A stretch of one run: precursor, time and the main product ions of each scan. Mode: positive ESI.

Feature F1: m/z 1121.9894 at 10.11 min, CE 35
    554.9015 / 5
    568.1952 / 5
    654.8997 / 5
    666.3001 / 8
    678.1684 / 8
    679.1533 / 13
    778.1360 / 9
    858.0006 / 5
    870.0454 / 11
    878.1205 / 42
    890.0945 / 39
    990.2589 / 100
    1030.1820 / 5
    1074.8911 / 9

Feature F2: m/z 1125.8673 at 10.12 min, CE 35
    301.1649 / 77
    945.3232 / 100
    1046.8857 / 30

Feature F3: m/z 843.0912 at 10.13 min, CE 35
    273.9778 / 92
    366.3351 / 68
    515.0584 / 47
    600.7436 / 34
    703.1356 / 100

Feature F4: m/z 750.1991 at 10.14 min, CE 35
    470.5594 / 45
    687.2979 / 99
    729.2947 / 100

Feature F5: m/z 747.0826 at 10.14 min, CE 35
    362.1908 / 68
    485.8360 / 32
    616.7296 / 14
    700.7141 / 100
    728.8655 / 81

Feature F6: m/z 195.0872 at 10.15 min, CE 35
    137.9601 / 100
    151.1048 / 4
    154.0459 / 9
    177.0958 / 20

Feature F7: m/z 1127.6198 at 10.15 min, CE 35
    475.6879 / 21
    542.2438 / 16
    656.7691 / 98
    1083.9413 / 100

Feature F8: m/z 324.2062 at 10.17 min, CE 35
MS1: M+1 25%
    268.2031 / 100

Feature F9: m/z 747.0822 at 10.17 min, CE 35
    434.3386 / 18
    674.4822 / 100
    708.5992 / 26
    720.9581 / 26

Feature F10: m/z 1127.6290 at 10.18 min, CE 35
    556.1165 / 81
    662.8860 / 62
    769.2520 / 100
    1091.5947 / 32

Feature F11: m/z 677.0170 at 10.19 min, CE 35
    347.5909 / 100

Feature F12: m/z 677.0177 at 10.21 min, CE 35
    229.0432 / 8
    550.7418 / 23
    583.7726 / 15
    598.7205 / 11
    613.6428 / 41
    623.2255 / 16
    630.1972 / 64
    635.7338 / 37
    658.5366 / 8
    659.3337 / 87
    660.3705 / 25
    666.5820 / 100

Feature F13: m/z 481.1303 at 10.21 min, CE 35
    282.9814 / 8
    299.7373 / 5
    365.0284 / 6
    374.1870 / 11
    390.8630 / 5
    400.1354 / 30
    401.2614 / 19
    434.9710 / 24
    437.9680 / 14
    450.9966 / 12
    460.4152 / 31
    463.4139 / 13
    464.0163 / 18
    476.4986 / 100

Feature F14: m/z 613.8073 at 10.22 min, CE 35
    357.3909 / 100

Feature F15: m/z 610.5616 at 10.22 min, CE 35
    185.0337 / 21
    285.1870 / 31
    569.9874 / 100

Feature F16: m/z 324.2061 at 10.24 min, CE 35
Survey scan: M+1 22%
    268.1931 / 100

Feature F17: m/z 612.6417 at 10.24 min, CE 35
    195.2407 / 35
    269.1470 / 100
    339.2937 / 30
    357.2941 / 46
    487.8333 / 55
    558.4791 / 79
    566.7954 / 45
    568.9977 / 80
    597.7910 / 27
    604.0521 / 54

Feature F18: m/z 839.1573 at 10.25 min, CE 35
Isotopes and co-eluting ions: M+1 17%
    611.6153 / 50
    797.4904 / 80
    823.8745 / 100
    830.1782 / 91

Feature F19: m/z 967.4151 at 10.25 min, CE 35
    264.3487 / 35
    454.1663 / 100

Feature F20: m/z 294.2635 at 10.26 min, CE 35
    238.2067 / 5
    249.0648 / 100
    253.7769 / 13

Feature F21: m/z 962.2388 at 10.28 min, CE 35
    364.7483 / 67
    540.2198 / 12
    590.2890 / 100
    862.6754 / 31

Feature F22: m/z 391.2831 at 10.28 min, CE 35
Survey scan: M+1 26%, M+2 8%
    149.0005 / 41
    150.0551 / 100
    166.9334 / 43
    168.0048 / 21
    174.8904 / 14
    261.7768 / 7
    279.2106 / 96
    280.0661 / 55
    343.0974 / 25
    351.1681 / 24
    374.9008 / 26

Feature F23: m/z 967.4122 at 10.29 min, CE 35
    793.1108 / 7
    864.3661 / 41
    932.3588 / 35
    949.8220 / 27
    958.1122 / 100

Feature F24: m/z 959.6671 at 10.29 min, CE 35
    590.9460 / 22
    862.8676 / 100
    955.8294 / 97

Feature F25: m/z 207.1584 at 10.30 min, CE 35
    88.9920 / 12
    133.0245 / 42
    144.9186 / 43
    151.0639 / 100
    160.9907 / 8
    166.0524 / 5
    178.7862 / 7

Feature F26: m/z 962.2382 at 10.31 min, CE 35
    721.5439 / 100
    873.8130 / 97
    915.7391 / 52

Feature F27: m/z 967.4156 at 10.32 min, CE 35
    265.1972 / 22
    469.8891 / 100
    602.7900 / 29
    667.0806 / 70
    775.6393 / 20

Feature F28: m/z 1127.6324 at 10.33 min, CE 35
    416.0665 / 11
    1048.0940 / 100

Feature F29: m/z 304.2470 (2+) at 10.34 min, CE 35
    146.9756 / 8
    243.2457 / 7
    249.2888 / 5
    258.0440 / 5
    258.9199 / 60
    262.9407 / 67
    263.8445 / 6
    280.9151 / 16
    285.9990 / 11
    286.8423 / 100
    295.4908 / 7
    558.5004 / 11

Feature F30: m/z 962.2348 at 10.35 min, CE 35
    558.5571 / 100
    915.5078 / 83

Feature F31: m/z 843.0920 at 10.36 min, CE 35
    527.3475 / 28
    795.5662 / 42
    808.1873 / 31
    836.9751 / 100

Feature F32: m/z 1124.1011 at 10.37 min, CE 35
    990.2332 / 100
    992.2439 / 68

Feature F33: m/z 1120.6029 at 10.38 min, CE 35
    695.1144 / 15
    777.7924 / 19
    911.5555 / 10
    937.3354 / 37
    978.1840 / 14
    989.8950 / 100
    1018.2649 / 17
    1058.5873 / 49
    1084.6078 / 26
    1102.8948 / 30

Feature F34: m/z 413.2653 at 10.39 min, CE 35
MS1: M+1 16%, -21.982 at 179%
    171.1100 / 5
    189.0826 / 5
    277.2339 / 5
    301.2134 / 100
    395.4035 / 57

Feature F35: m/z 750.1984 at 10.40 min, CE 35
    419.4933 / 57
    571.4450 / 47
    596.2850 / 24
    606.1177 / 79
    643.6972 / 41
    731.7884 / 35
    735.1142 / 100

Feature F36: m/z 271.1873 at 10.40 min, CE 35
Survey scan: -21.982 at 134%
    129.0240 / 20
    147.0006 / 54
    169.1971 / 11
    171.1548 / 4
    184.1929 / 10
    211.0700 / 100
    214.8105 / 16
    229.2124 / 61
    230.0204 / 12
    253.1110 / 46

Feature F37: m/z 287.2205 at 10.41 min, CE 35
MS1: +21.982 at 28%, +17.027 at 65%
    109.1380 / 6
    110.9629 / 4
    131.1486 / 8
    148.9903 / 7
    160.8662 / 16
    163.0358 / 8
    169.0855 / 8
    178.9092 / 5
    191.2272 / 5
    193.1122 / 10
    198.8883 / 36
    203.0555 / 14
    213.2638 / 7
    222.9922 / 11
    225.0228 / 4
    227.2487 / 10
    231.2559 / 4
    239.1686 / 8
    241.1759 / 9
    269.1686 / 100
    270.1550 / 10

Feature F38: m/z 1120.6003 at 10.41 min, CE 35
    624.9625 / 100

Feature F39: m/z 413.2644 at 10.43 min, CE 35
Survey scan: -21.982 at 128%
    170.9311 / 7
    301.2153 / 100
    384.1150 / 5
    395.4248 / 57

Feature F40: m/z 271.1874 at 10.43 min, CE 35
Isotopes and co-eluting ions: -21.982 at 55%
    106.8799 / 11
    146.9955 / 71
    157.0297 / 6
    158.0600 / 11
    159.1344 / 9
    169.0157 / 16
    173.1495 / 13
    183.1287 / 27
    189.0966 / 52
    196.9155 / 16
    211.0302 / 100
    213.0486 / 14
    213.9836 / 14
    215.0134 / 14
    224.7658 / 8
    227.1943 / 11
    229.2223 / 87
    230.0354 / 22
    235.2608 / 12
    243.2801 / 17
    244.2673 / 9
    253.1542 / 87

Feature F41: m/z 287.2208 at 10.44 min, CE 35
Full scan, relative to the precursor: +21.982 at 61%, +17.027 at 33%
    124.9706 / 28
    174.9557 / 48
    185.1440 / 27
    187.0016 / 9
    188.7706 / 21
    191.0737 / 14
    203.0177 / 10
    215.0244 / 9
    217.0190 / 20
    225.1771 / 43
    226.0008 / 7
    226.9578 / 21
    240.2083 / 22
    246.1196 / 26
    269.1749 / 100

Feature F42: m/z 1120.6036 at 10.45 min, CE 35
    531.8810 / 100

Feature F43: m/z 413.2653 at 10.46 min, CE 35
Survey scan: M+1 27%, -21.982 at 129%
    189.1952 / 5
    219.1768 / 4
    301.2889 / 100
    376.8936 / 5
    381.4358 / 5
    395.3615 / 42

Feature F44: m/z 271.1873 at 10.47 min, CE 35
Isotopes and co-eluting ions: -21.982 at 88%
    109.1376 / 14
    119.0574 / 9
    145.1314 / 9
    147.0765 / 73
    155.1436 / 34
    196.9159 / 10
    214.9570 / 6
    225.0009 / 54
    229.1722 / 33
    239.7772 / 6
    253.1368 / 100
    253.7632 / 5
    254.8515 / 12

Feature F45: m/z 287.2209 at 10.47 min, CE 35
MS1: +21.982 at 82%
    163.1700 / 11
    174.9939 / 5
    186.9929 / 8
    201.7741 / 7
    210.9565 / 5
    226.9878 / 19
    231.1741 / 5
    237.1155 / 7
    241.2303 / 27
    246.0516 / 4
    251.2983 / 12
    266.2275 / 22
    269.2014 / 100
    270.3301 / 13

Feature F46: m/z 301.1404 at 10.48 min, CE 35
    170.9688 / 7
    196.9846 / 10
    198.9791 / 6
    201.2394 / 8
    227.0638 / 8
    231.0612 / 4
    243.0047 / 6
    244.9671 / 25
    247.0308 / 8
    260.1089 / 34
    273.0334 / 21
    276.9810 / 7
    277.9982 / 30
    280.2764 / 22
    283.2051 / 100

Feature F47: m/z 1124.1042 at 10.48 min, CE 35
    779.4050 / 100
    891.3221 / 55
    892.2493 / 85

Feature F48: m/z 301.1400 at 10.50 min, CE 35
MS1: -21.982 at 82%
    125.1622 / 7
    164.9877 / 8
    166.9102 / 7
    173.1085 / 16
    191.2379 / 7
    202.8592 / 5
    239.1203 / 9
    244.0656 / 6
    255.1476 / 42
    258.1325 / 10
    259.7377 / 28
    260.8028 / 8
    264.9642 / 7
    273.2635 / 7
    283.2260 / 100

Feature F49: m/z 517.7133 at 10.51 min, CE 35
    227.1041 / 51
    371.2052 / 100
    419.4943 / 96
    430.3256 / 39
    432.1411 / 48
    471.7051 / 64
    499.9544 / 69

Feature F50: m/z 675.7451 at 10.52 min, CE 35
    472.7697 / 100
    557.2345 / 79
    570.2593 / 96
    637.6255 / 95
    658.1171 / 79

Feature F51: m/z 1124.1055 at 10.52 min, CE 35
    442.9530 / 27
    992.2412 / 42
    1038.8691 / 100
    1083.4617 / 67
    1093.3733 / 88

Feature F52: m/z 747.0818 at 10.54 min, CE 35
    675.7202 / 83
    705.7620 / 100

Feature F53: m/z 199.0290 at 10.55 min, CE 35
    81.1065 / 8
    82.9202 / 22
    94.9149 / 9
    96.9714 / 19
    98.9991 / 11
    100.0257 / 8
    109.8898 / 5
    111.0654 / 5
    112.0412 / 9
    129.0432 / 6
    140.1375 / 10
    157.0491 / 4
    157.9137 / 100
    163.2126 / 19
    181.0857 / 51

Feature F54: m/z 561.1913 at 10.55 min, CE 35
    337.4672 / 100
    510.1456 / 66
    525.3271 / 46

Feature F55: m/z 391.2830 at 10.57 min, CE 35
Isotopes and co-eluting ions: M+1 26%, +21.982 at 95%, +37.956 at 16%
    149.0667 / 30
    166.8917 / 21
    168.0285 / 18
    261.0258 / 25
    261.9496 / 51
    279.9695 / 100
    312.0872 / 25
    350.9479 / 23
    374.0220 / 22

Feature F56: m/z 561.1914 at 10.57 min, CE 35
    288.9196 / 37
    475.8677 / 39
    533.1503 / 100
    543.5746 / 48

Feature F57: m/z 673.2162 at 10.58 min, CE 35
    288.2868 / 100
    403.3724 / 45
    613.9858 / 86
    626.8594 / 15
    654.8380 / 49

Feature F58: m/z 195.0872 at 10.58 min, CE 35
    137.9585 / 100
    153.8259 / 5
    166.9823 / 8
    177.2023 / 9

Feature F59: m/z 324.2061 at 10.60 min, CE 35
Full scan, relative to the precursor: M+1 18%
    268.1888 / 100

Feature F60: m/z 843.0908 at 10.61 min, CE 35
    778.9018 / 100
    796.6172 / 45

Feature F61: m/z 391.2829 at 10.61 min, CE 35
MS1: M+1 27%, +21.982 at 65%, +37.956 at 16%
    148.9699 / 100
    150.0721 / 40
    167.0135 / 39
    258.3159 / 4
    261.0696 / 56
    261.8958 / 26
    278.8828 / 8
    280.1212 / 21
    303.2401 / 9
    308.0985 / 6
    347.1415 / 26
    356.3281 / 14
    373.7614 / 37
    383.0106 / 29

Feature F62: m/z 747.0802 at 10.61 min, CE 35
    409.1537 / 59
    526.5530 / 100
    700.6777 / 95

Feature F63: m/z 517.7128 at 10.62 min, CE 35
    499.6414 / 100

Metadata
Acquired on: LTQ-FT (Thermo Fisher Scientific)
Sample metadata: blank injection
Study: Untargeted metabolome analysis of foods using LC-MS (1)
